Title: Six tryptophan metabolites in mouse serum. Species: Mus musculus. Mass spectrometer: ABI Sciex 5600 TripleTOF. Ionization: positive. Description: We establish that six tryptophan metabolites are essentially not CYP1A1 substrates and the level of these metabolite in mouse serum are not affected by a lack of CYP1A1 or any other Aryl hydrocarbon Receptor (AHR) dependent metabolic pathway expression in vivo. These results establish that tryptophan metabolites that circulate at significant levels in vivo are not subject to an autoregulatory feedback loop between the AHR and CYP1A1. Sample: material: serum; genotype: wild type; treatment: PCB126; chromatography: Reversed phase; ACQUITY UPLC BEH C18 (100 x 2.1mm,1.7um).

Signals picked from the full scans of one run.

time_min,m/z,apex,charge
7.21,279.1810,1.6e2,-
7.21,275.8889,9.1e1,-
7.21,56.9646,9.0e1,-
7.21,90.5064,7.3e1,-
7.25,267.1207,6.8e2,-
7.25,698.4065,4.4e2,1
7.25,325.2231,2.9e2,-
7.25,539.3098,2.7e2,-
7.25,880.0141,2.4e2,-
7.25,203.0525,1.8e2,-
7.25,401.1416,1.8e2,-
7.25,336.1300,1.5e2,-
7.25,293.1381,1.3e2,-
7.25,153.0530,1.3e2,-
7.25,310.2297,1.3e2,-
7.25,209.1156,1.2e2,-
7.25,53.8440,1.1e2,-
7.25,307.5846,9.7e1,-
7.29,361.1833,5.1e2,-
7.29,719.4123,3.1e2,-
7.29,315.1452,2.5e2,-
7.29,223.1321,2.5e2,-
7.29,172.9769,2.2e2,-
7.29,357.1492,2.2e2,-
7.29,357.2292,2.1e2,-
7.29,245.1397,2.0e2,-
7.29,299.1815,2.0e2,-
7.29,297.1312,2.0e2,-
7.29,341.0956,1.9e2,-
7.29,570.3897,1.8e2,-
7.29,241.8837,1.7e2,-
7.29,344.1761,1.6e2,-
7.29,269.0991,1.5e2,-
7.29,214.1132,1.4e2,-
7.29,110.9597,1.1e2,-
7.29,161.0958,1.1e2,-
7.29,85.9405,1.1e2,-
7.33,234.9927,1.1e3,-
7.33,753.9406,3.5e2,-
7.33,235.0948,3.4e2,-
7.33,177.0894,2.9e2,-
7.33,59.0487,7.8e1,-
7.33,56.0494,6.2e1,-
7.37,649.8825,3.2e2,-
7.37,594.3429,2.8e2,-
7.37,287.1460,2.7e2,-
7.37,275.1624,1.4e2,-
7.41,649.8739,2.3e2,-
7.45,96.9606,6.6e2,-
7.45,760.9483,5.5e2,-
7.45,453.3061,4.2e2,-
7.45,110.0083,4.0e2,-
7.45,563.3734,3.3e2,-
7.45,562.3584,3.1e2,-
7.45,67.0214,2.5e2,-
7.45,445.2430,1.6e2,-
7.49,809.4745,7.2e2,2
7.49,483.3496,6.3e2,-
7.49,865.5103,5.0e2,-
7.49,386.2735,4.6e2,-
7.49,374.2220,4.0e2,-
7.49,503.2852,3.7e2,-
7.49,650.3846,2.4e2,-
7.49,285.2783,2.3e2,-
7.49,179.1045,2.1e2,-
7.53,391.2309,9.9e2,-
7.53,920.5400,4.0e2,-
7.56,227.0589,2.1e3,-
7.56,288.0542,1.3e3,-
7.56,243.0325,1.1e3,-
7.56,321.1317,1.0e3,-
7.56,255.0580,1.0e3,-
7.56,139.0059,9.4e2,-
7.56,185.1169,7.7e2,-
7.56,164.0549,6.5e2,-
7.56,53.0150,4.4e2,-
7.56,295.1523,4.3e2,-
7.56,873.5141,2.0e2,-
7.60,252.1084,1.1e3,-
7.60,547.3471,8.7e2,-
7.60,705.9130,7.7e2,-
7.60,761.4495,6.5e2,-
7.60,511.3459,5.4e2,-
7.60,770.1209,4.4e2,-
7.60,318.0774,3.3e2,-
7.64,601.2667,1.8e3,-
7.64,287.0570,9.6e2,-
7.64,253.1049,8.0e2,-
7.64,405.2111,7.7e2,-
7.64,157.0845,7.5e2,-
7.64,185.0785,5.6e2,-
7.64,976.0797,5.1e2,2
7.64,509.2933,4.7e2,-
7.64,569.3901,3.9e2,-
7.64,705.4114,3.4e2,-
7.64,257.2479,3.1e2,-
7.64,301.1197,2.7e2,-
7.64,253.1426,2.7e2,-
7.64,291.1211,2.3e2,-
7.64,327.1416,1.9e2,-
7.68,195.0992,2.0e3,-
7.68,271.1530,2.0e3,-
7.68,109.1002,4.2e2,-
7.68,327.1783,3.0e2,-
7.68,251.1253,2.1e2,-
7.68,761.9445,1.5e2,-
7.72,475.1480,2.1e3,1
7.72,237.1102,1.3e3,-
7.72,816.4812,3.8e2,1
7.72,453.1671,3.1e2,-
7.76,185.1144,1.8e3,-
7.76,402.2234,1.6e3,1
7.76,269.1361,1.6e3,-
7.76,277.1023,1.4e3,-
7.76,271.0869,8.2e2,-
7.76,197.1158,7.8e2,-
7.76,101.0590,5.8e2,-
7.80,927.5465,4.0e2,-
7.80,843.8311,3.7e2,3
7.80,806.8036,3.1e2,-
7.80,392.2860,1.7e2,-
7.84,435.2558,7.6e2,-
7.84,541.3918,7.0e2,-
7.84,359.2043,7.0e2,-
7.84,332.2113,4.1e2,-
7.84,872.0173,4.0e2,2
7.84,430.3005,3.8e2,-
7.84,128.9507,3.5e2,-
7.84,468.3213,3.4e2,-
7.84,293.1368,3.3e2,-
7.84,368.2710,2.8e2,-
7.84,156.9655,2.6e2,-
7.84,302.1638,2.3e2,-
7.84,352.2385,2.3e2,-
7.84,241.1416,2.1e2,-
7.84,448.2955,1.7e2,-
7.84,239.0901,1.6e2,-
7.88,139.1117,7.8e2,-
7.88,505.3330,5.2e2,-
7.88,396.2621,4.1e2,-
7.88,880.5217,3.7e2,-
7.88,360.2070,3.4e2,-
7.88,287.1460,3.0e2,-
7.88,317.1908,2.8e2,-
7.88,449.2353,2.7e2,-
7.96,195.0987,1.3e3,-
7.96,155.1063,4.1e2,-
7.96,109.1005,3.7e2,-
7.96,885.5263,2.7e2,-
7.96,774.4553,2.0e2,-
8.00,245.1140,8.5e2,-
8.00,179.1060,7.0e2,-
8.00,223.1321,2.7e2,-
8.00,393.2970,2.1e2,-
8.00,432.2727,2.0e2,-
8.00,837.4841,1.4e2,-
8.04,163.0748,1.3e3,-
8.04,361.2198,5.0e2,-
8.04,848.5030,3.7e2,-
8.04,72.9367,3.5e2,-
8.04,241.8848,3.1e2,-
8.04,959.5666,3.0e2,-
8.04,331.1729,3.0e2,-
8.04,922.5537,2.8e2,-
8.04,221.1148,2.8e2,-
8.04,239.1287,2.4e2,-
8.04,416.9972,2.4e2,-
8.04,418.2482,2.0e2,-
8.04,138.9755,1.7e2,-
8.08,479.2833,5.8e2,-
8.12,475.2895,8.9e2,-
8.12,896.5261,2.1e2,-
8.12,871.5184,1.3e2,-
8.16,139.1115,5.9e2,-
8.16,971.8206,1.8e2,-
8.16,55.0116,1.4e2,-
8.20,161.0954,9.2e2,-
8.20,329.1574,5.2e2,-
8.20,279.0945,1.9e2,-
8.20,429.2455,1.7e2,-
8.20,203.0519,1.3e2,-
8.24,130.9660,1.5e3,-
8.24,186.2210,1.4e3,-
8.24,982.5938,4.3e2,-
8.24,84.9595,3.9e2,-
8.24,184.9852,3.7e2,-
8.24,313.9044,3.5e2,-
8.24,182.9616,3.5e2,-
8.24,375.2003,3.4e2,-
8.24,493.2639,3.2e2,-
8.24,487.2904,3.0e2,-
8.24,412.2908,3.0e2,-
8.24,133.9280,2.4e2,-
8.24,332.2147,2.2e2,-
8.24,916.2869,2.1e2,-
8.24,61.0071,2.0e2,-
8.24,261.1322,1.9e2,-
8.24,814.5055,1.6e2,-
8.24,167.1059,1.6e2,-
8.24,216.1283,1.6e2,-
8.24,128.9676,1.4e2,-
8.24,957.5791,1.4e2,-
8.28,223.0942,4.7e2,-
8.28,165.0906,3.5e2,-
8.28,315.1421,1.5e2,-
8.32,236.1679,7.3e2,-
8.36,195.0992,8.1e2,-
8.36,227.1278,2.7e2,-
8.36,184.0590,1.4e2,-
8.36,400.2918,1.3e2,-
8.36,53.8439,9.1e1,-
8.40,267.1205,7.6e2,-
8.40,237.1099,7.3e2,-
8.40,233.0785,3.9e2,-
8.40,245.1387,2.6e2,-
8.40,518.3547,2.5e2,-
8.40,397.1848,1.8e2,-
8.40,985.6158,1.7e2,-
8.40,542.3898,1.7e2,-
8.40,279.1805,1.7e2,-
8.40,383.2654,1.6e2,-
8.40,102.0913,1.0e2,-
8.44,283.1521,1.2e3,-
8.44,405.2465,7.2e2,1
8.44,523.3100,5.4e2,-
8.44,341.1597,4.7e2,-
8.44,151.0745,3.6e2,-
8.44,415.2307,3.2e2,-
8.44,419.2260,2.9e2,-
8.44,500.3810,2.7e2,-
8.44,71.9289,2.7e2,-
8.44,369.1949,2.4e2,-
8.44,279.1558,2.2e2,-
8.44,241.1429,2.1e2,-
8.44,599.4387,2.0e2,-
8.44,951.5542,2.0e2,-
8.44,442.3349,1.9e2,-
8.44,194.1179,1.8e2,-
8.44,116.0700,1.6e2,-
8.44,537.2885,1.2e2,-
8.55,281.1371,2.5e2,-
8.55,56.0116,1.7e2,-
8.55,275.8903,1.7e2,-
8.55,382.2801,1.2e2,-
8.59,112.9554,1.3e3,-
8.59,122.9636,7.4e2,-
8.59,126.9641,4.0e2,-
8.59,567.3377,4.0e2,-
8.59,274.1713,3.8e2,-
8.59,82.9964,3.6e2,-
8.59,327.1795,3.6e2,-
8.59,97.9681,3.2e2,-
8.59,208.9436,2.9e2,-
8.59,271.1143,2.3e2,-
8.59,414.2700,2.1e2,-
8.59,448.2956,1.6e2,-
8.59,137.9640,1.2e2,-
8.63,157.1222,1.1e3,-
8.63,197.1151,6.3e2,-
8.63,449.2735,6.3e2,-
8.63,307.0839,4.5e2,-
8.63,219.0994,4.4e2,-
8.63,372.1028,2.9e2,-
8.63,153.0909,2.5e2,-
8.63,570.3890,2.4e2,-
8.63,562.3810,2.4e2,-
8.63,195.9123,2.3e2,-
8.63,344.1772,2.2e2,-
8.63,454.3031,2.2e2,-
8.63,251.1269,2.1e2,-
8.63,302.1664,2.0e2,-
8.63,258.1403,1.8e2,-
8.63,108.0804,1.8e2,-
8.63,85.9407,1.7e2,-
8.67,303.8830,1.2e2,-
8.71,495.3092,3.6e2,-
8.79,292.2119,1.1e3,-
8.79,167.1063,7.1e2,-
8.79,267.1219,6.7e2,-
8.79,337.0494,5.6e2,-
8.79,211.1333,5.3e2,-
8.79,271.1173,4.2e2,-
8.79,525.3637,3.9e2,-
8.79,272.1521,3.3e2,-
8.79,359.1021,3.1e2,-
8.79,403.2302,2.9e2,-
8.79,313.9042,2.4e2,-
8.79,115.0747,2.1e2,-
8.79,393.2122,1.9e2,-
8.83,531.2490,1.6e3,-
8.83,125.0953,1.1e3,-
8.83,425.3114,7.3e2,-
8.83,313.1610,7.0e2,-
8.83,305.0703,6.3e2,-
8.83,413.2676,6.1e2,-
8.83,483.3526,6.0e2,-
8.83,352.2411,5.7e2,-
8.83,445.2785,5.1e2,-
8.83,385.2189,4.8e2,-
8.83,368.0533,4.6e2,-
8.83,463.2511,4.5e2,-
8.83,215.0586,4.4e2,-
8.83,251.1875,4.2e2,-
8.83,517.2992,4.1e2,-
8.83,512.3466,3.9e2,-
8.83,227.1270,3.8e2,-
8.83,445.2425,3.6e2,-
8.83,490.3094,3.6e2,-
8.83,310.2307,3.6e2,-
8.83,283.1140,3.4e2,-
8.83,143.9585,3.4e2,-
8.83,345.1892,3.0e2,-
8.83,203.0517,2.9e2,-
8.83,69.0124,2.5e2,-
8.83,239.0908,2.2e2,-
8.83,69.9932,1.5e2,-
8.83,183.0626,1.5e2,-
8.83,205.0846,1.4e2,-
8.83,119.0867,1.3e2,-
8.87,301.1624,1.1e3,-
8.87,373.2204,9.6e2,-
8.87,184.1148,9.2e2,-
8.87,484.3497,5.8e2,-
8.87,488.3437,5.2e2,-
8.87,171.9923,5.0e2,-
8.87,249.1089,4.9e2,-
8.87,279.1573,4.4e2,-
8.87,145.9302,4.3e2,-
8.87,494.3048,3.9e2,-
8.87,442.3396,3.7e2,-
8.87,81.9370,2.9e2,-
8.87,316.1849,2.9e2,-
8.87,591.3705,2.9e2,-
8.87,84.9942,2.7e2,-
8.87,396.2598,2.3e2,-
8.87,233.1174,1.8e2,-
8.91,190.9330,1.8e2,-
8.95,493.3000,5.0e2,-
8.95,253.1434,2.7e2,-
8.95,193.1213,2.4e2,-
8.95,384.2944,2.0e2,-
8.95,255.0579,2.0e2,-
8.95,100.9562,1.7e2,-
8.99,390.2530,3.7e2,-
8.99,159.9638,3.2e2,-
8.99,470.3316,2.4e2,-
8.99,293.8548,2.3e2,-
8.99,151.1114,1.9e2,-
8.99,528.3689,1.7e2,-
8.99,473.2723,1.5e2,-
8.99,62.0235,9.4e1,-
9.03,459.2571,7.1e2,-
9.03,251.1252,3.5e2,-
9.03,373.1860,2.8e2,-
9.03,429.2461,2.4e2,-
9.03,313.9071,2.1e2,-
9.03,541.3935,1.9e2,-
9.07,295.1519,1.7e3,1
9.07,537.3236,4.1e2,-
9.07,60.0442,2.8e2,-
9.07,297.1296,1.6e2,-
9.11,209.1160,5.2e2,-
9.11,417.1677,3.0e2,-
9.11,169.1218,1.6e2,-
9.11,641.4423,1.4e2,-
9.15,355.1365,1.5e3,-
9.15,516.2997,8.9e2,-
9.15,335.1281,4.7e2,-
9.15,251.1621,3.7e2,-
9.15,533.3274,3.6e2,-
9.15,315.1429,3.4e2,-
9.15,531.1721,2.4e2,-
9.15,600.4348,1.5e2,-
9.15,515.3441,1.3e2,-
9.19,480.2786,1.7e3,-
9.19,621.2044,9.3e2,-
9.19,619.2067,9.2e2,-
9.19,538.2808,7.8e2,-
9.19,375.2368,5.6e2,-
9.19,498.2893,5.4e2,-
9.19,462.2682,5.1e2,-
9.19,355.1739,5.0e2,-
9.19,118.0859,3.9e2,-
9.19,563.3767,3.3e2,-
9.19,605.3828,3.1e2,-
9.19,239.1261,3.0e2,-
9.19,487.2883,3.0e2,-
9.19,67.0215,2.8e2,-
9.19,388.2422,2.7e2,-
9.19,526.3630,2.4e2,-
9.19,325.1629,2.4e2,-
9.19,302.1658,2.3e2,-
9.19,368.2698,2.3e2,-
9.19,500.3805,2.2e2,-
9.19,279.0922,2.1e2,-
9.19,468.3254,2.0e2,-
9.19,547.5829,1.8e2,-
9.19,99.9681,1.8e2,-
9.19,155.0691,1.6e2,-
9.19,53.8441,1.5e2,-
